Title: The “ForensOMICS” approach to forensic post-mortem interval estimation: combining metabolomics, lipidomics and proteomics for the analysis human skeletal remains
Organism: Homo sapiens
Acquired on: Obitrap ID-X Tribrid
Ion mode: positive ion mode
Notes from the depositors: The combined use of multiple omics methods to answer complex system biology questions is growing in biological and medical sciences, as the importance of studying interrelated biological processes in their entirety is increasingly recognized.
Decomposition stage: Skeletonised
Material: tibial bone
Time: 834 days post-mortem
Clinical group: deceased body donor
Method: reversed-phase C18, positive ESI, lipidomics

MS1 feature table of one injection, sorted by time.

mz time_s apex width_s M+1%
948.8753 773 4.6e5 5 -
638.9733 773 4.5e5 10 -
870.5083 773 4.2e5 2 -
702.5012 773 4.0e5 6 -
541.4144 773 3.9e5 3 -
876.4739 773 3.6e5 5 -
965.7205 773 3.5e5 8 -
877.1054 773 3.4e5 6 -
974.8913 773 3.2e5 4 -
483.8791 773 2.9e5 25 -
817.6432 773 2.8e5 7 -
407.3373 773 2.6e5 14 -
542.4265 773 2.5e5 9 -
946.8712 773 2.5e5 5 -
1170.8539 773 2.3e5 4 -
1081.8010 773 4.8e5 14 -
1052.7656 773 4.7e5 4 -
660.9864 773 4.3e5 7 -
1097.7945 773 2.7e5 4 -
908.8458 774 3.7e5 7 -
884.7670 774 3.3e5 8 -
854.8032 775 8.5e5 8 -
1150.0743 775 8.4e5 6 -
880.1132 775 7.8e5 8 -
1053.7716 775 3.7e5 3 -
1141.8233 775 3.0e5 7 -
551.5032 775 2.7e5 5 -
1009.7431 775 2.7e5 12 -
598.4519 775 2.4e5 6 -
777.5793 775 2.4e5 5 -
837.0899 775 2.3e5 18 -
1125.9974 776 5.8e5 6 90
924.6404 776 3.8e5 3 -
866.6005 776 3.0e5 10 -
934.9163 776 2.4e5 7 -
945.6492 776 4.3e5 10 79
1151.0806 776 3.2e5 4 -
953.8286 776 2.6e5 5 -
871.7166 776 2.5e5 9 -
945.8659 777 7.2e5 9 -
956.8625 777 6.6e5 11 87
1176.0926 777 3.0e5 8 -
888.6135 777 2.8e5 3 -
1173.0735 777 2.6e5 9 88
829.7255 777 6.2e5 8 47
923.7444 777 6.1e5 6 52
1152.0122 778 3.0e5 8 -
910.7832 778 2.5e5 3 -
1097.7956 778 2.7e5 8 -
922.6660 778 2.5e5 13 -
757.0366 778 2.4e5 11 -
923.6376 779 3.5e5 7 -
830.7754 780 5.6e5 4 49
553.7255 780 4.0e5 7 -
671.5742 780 2.9e5 4 -
624.9573 780 2.2e5 6 -
598.0860 781 2.9e5 16 -
509.6996 781 2.5e5 17 -
791.6702 783 5.6e5 5 56
1055.9002 783 2.9e5 7 82
858.7916 783 2.6e5 3 59
1132.9830 783 2.3e5 3 76
673.4937 785 3.5e5 12 -
597.7513 785 3.2e5 3 -
569.0697 785 2.4e5 11 -
945.8675 786 6.9e5 11 -
862.7856 786 5.9e5 5 59
954.8484 786 5.1e5 5 54
888.8011 786 3.5e5 6 -
946.8728 788 3.0e5 10 -
911.7462 788 2.4e5 9 63
889.8040 788 2.3e5 5 -
869.7566 789 8.3e5 6 60
944.8638 789 9.4e5 11 -
843.7409 789 3.8e5 5 69
808.7757 790 2.7e5 6 72
436.3641 790 2.3e5 25 -
888.8756 791 2.5e5 4 72
881.7568 792 6.6e5 2 -
834.7913 792 3.4e5 8 56
860.8068 792 3.2e5 7 53
673.5298 792 2.6e5 5 -
665.7973 794 2.4e5 7 -
568.7353 795 2.8e5 12 -
510.4371 797 3.7e5 12 -
812.7126 797 2.7e5 4 -
443.3374 797 2.4e5 3 -
1175.0884 797 7.5e5 4 88
549.0626 797 3.0e5 6 -
651.1216 797 2.9e5 4 -
1149.0727 799 2.5e5 6 78
935.8034 800 7.0e5 4 51
926.7650 801 4.5e5 8 48
876.8011 802 1.1e6 3 67
902.8174 802 8.2e5 3 79
956.8625 802 3.9e5 6 84
1055.9002 802 3.3e5 6 -
850.7840 802 3.0e5 3 -
946.8781 803 8.6e5 8 60
524.7090 803 2.9e5 6 -
605.5512 803 2.6e5 5 -
857.7565 803 1.1e6 5 65
925.7614 803 8.9e5 7 -
1046.9107 803 6.5e5 5 81
899.7457 803 5.9e5 7 55
1056.9033 803 2.5e5 6 -
790.8019 803 2.5e5 4 -
1022.0095 805 8.9e5 4 56
909.8562 805 6.9e5 6 17
1067.0665 805 4.8e5 5 72
806.7962 808 2.7e5 9 -
780.7810 808 2.4e5 4 43
696.6656 809 6.1e5 6 -
1053.0519 810 8.1e5 6 -
1081.0821 810 2.5e5 5 77
668.6347 811 1.1e6 6 53
1058.0069 811 8.5e5 6 75
1054.0551 811 6.6e5 6 42
1036.0254 811 5.2e5 6 74
902.8171 812 6.0e5 4 -
877.8046 812 5.1e5 2 -
697.6693 812 3.4e5 6 -
1052.9116 816 2.7e5 6 72
897.7873 816 3.2e5 7 72
888.8372 816 2.8e5 8 -
862.8217 819 5.9e5 7 77
896.8539 819 2.5e5 5 -
836.8063 820 5.5e5 5 62
777.6979 820 4.8e5 5 57
864.8347 820 3.7e5 6 41
890.8522 820 3.2e5 6 45
583.0762 820 2.9e5 5 -
621.7707 821 4.3e5 12 -
875.7481 821 2.2e5 7 78
751.6820 823 4.1e5 6 52
1096.9378 825 4.1e5 8 76
958.8796 827 6.3e5 10 75
852.8001 827 5.8e5 2 65
568.4014 827 3.4e5 4 -
986.9101 827 2.6e5 9 71
960.8942 828 1.0e6 8 66
844.8477 828 2.5e5 7 -
937.8193 830 2.6e5 7 72
948.8943 830 2.9e5 7 68
885.7881 831 1.1e6 5 63
962.9035 831 3.2e5 7 31
524.7090 831 3.1e5 3 -
666.1319 831 3.0e5 3 -
927.7771 831 2.6e5 5 58
818.8321 832 2.7e5 7 65
612.4276 835 2.5e5 10 -
922.8773 840 4.9e5 12 63
1066.9279 840 3.3e5 5 85
1141.8223 840 2.4e5 4 -
946.8792 842 2.4e5 9 -
920.8635 844 4.8e5 11 80
890.8527 846 3.3e5 5 50
864.8373 847 2.8e5 6 66
805.7287 850 3.0e5 7 -
779.7134 851 4.9e5 5 58
986.9110 853 2.8e5 6 99
872.8791 854 2.6e5 7 70
934.8795 857 1.0e6 6 83
960.8954 857 8.9e5 8 82
988.9246 857 3.5e5 8 51
846.8636 857 2.8e5 6 54
936.8935 859 1.1e6 6 50
922.8794 867 3.4e5 12 66
524.7092 867 2.5e5 9 -
734.7543 869 9.0e5 8 61
948.8947 870 2.4e5 8 55
807.7446 879 2.6e5 5 -
876.8008 880 3.9e5 2 -
964.9235 884 2.8e5 6 46
696.7384 884 5.0e5 12 -
962.9108 884 4.5e5 5 58
988.9262 884 3.7e5 6 75
583.7448 885 2.2e5 5 -
936.8951 886 6.0e5 6 64
876.8004 889 4.0e5 3 49
874.7857 889 2.6e5 5 -
722.7541 890 3.5e5 12 57
697.7418 890 2.9e5 12 -
